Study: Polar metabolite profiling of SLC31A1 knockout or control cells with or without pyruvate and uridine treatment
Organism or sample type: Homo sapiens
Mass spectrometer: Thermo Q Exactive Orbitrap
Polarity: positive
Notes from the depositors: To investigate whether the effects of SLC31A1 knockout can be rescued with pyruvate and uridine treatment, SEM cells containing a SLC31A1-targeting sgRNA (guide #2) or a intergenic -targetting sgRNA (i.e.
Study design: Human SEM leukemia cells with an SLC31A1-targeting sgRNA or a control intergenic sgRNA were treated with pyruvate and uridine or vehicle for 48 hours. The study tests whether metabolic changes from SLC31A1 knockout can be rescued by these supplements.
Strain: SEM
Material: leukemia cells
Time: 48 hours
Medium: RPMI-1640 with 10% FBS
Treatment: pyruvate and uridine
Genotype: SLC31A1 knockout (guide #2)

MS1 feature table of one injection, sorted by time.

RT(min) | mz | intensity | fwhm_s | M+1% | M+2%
2.63 | 127.050 | 7.0e4 | 30 | - | -
2.63 | 166.086 | 6.0e4 | 33 | - | -
2.63 | 222.076 | 5.7e4 | 12 | - | -
2.65 | 167.090 | 1.3e5 | 21 | - | -
2.65 | 151.050 | 1.1e5 | 42 | - | -
2.65 | 419.015 | 8.0e4 | 27 | - | -
2.65 | 157.170 | 8.0e4 | 49 | - | -
2.65 | 446.991 | 6.7e4 | 12 | - | -
2.68 | 228.087 | 1.0e5 | 43 | - | -
2.68 | 265.070 | 9.0e4 | 17 | - | -
2.68 | 283.092 | 9.0e4 | 42 | - | -
2.68 | 152.082 | 7.3e4 | 27 | - | -
2.68 | 111.092 | 6.8e4 | 67 | - | -
2.68 | 197.128 | 5.5e4 | 11 | - | -
2.70 | 250.118 | 2.4e5 | 51 | - | -
2.70 | 298.096 | 2.4e5 | 28 | - | -
2.70 | 185.128 | 1.0e5 | 48 | - | -
2.70 | 96.044 | 9.3e4 | 36 | - | -
2.70 | 161.165 | 6.2e4 | 39 | - | -
2.70 | 314.180 | 5.8e4 | 25 | - | -
2.73 | 355.062 | 2.2e5 | 17 | - | -
2.73 | 208.154 | 1.9e5 | 27 | - | -
2.73 | 212.055 | 1.7e5 | 48 | - | -
2.73 | 172.097 | 1.3e5 | 39 | - | -
2.73 | 475.073 | 9.5e4 | 28 | - | -
2.73 | 260.185 | 8.6e4 | 40 | - | -
2.73 | 421.134 | 8.6e4 | 30 | - | -
2.73 | 129.102 | 8.5e4 | 110 | - | -
2.73 | 341.042 | 7.4e4 | 45 | - | -
2.73 | 100.076 | 7.0e4 | 43 | - | -
2.73 | 761.985 | 6.9e4 | 49 | - | -
2.73 | 225.087 | 6.8e4 | 59 | - | -
2.73 | 460.081 | 6.5e4 | 11 | - | -
2.73 | 349.110 | 6.2e4 | 20 | - | -
2.73 | 391.073 | 6.0e4 | 11 | - | -
2.73 | 147.055 | 6.0e4 | 38 | - | -
2.75 | 167.075 | 1.6e5 | 30 | - | -
2.75 | 229.082 | 1.0e5 | 25 | - | -
2.75 | 142.086 | 1.0e5 | 57 | - | -
2.75 | 227.066 | 9.9e4 | 31 | - | -
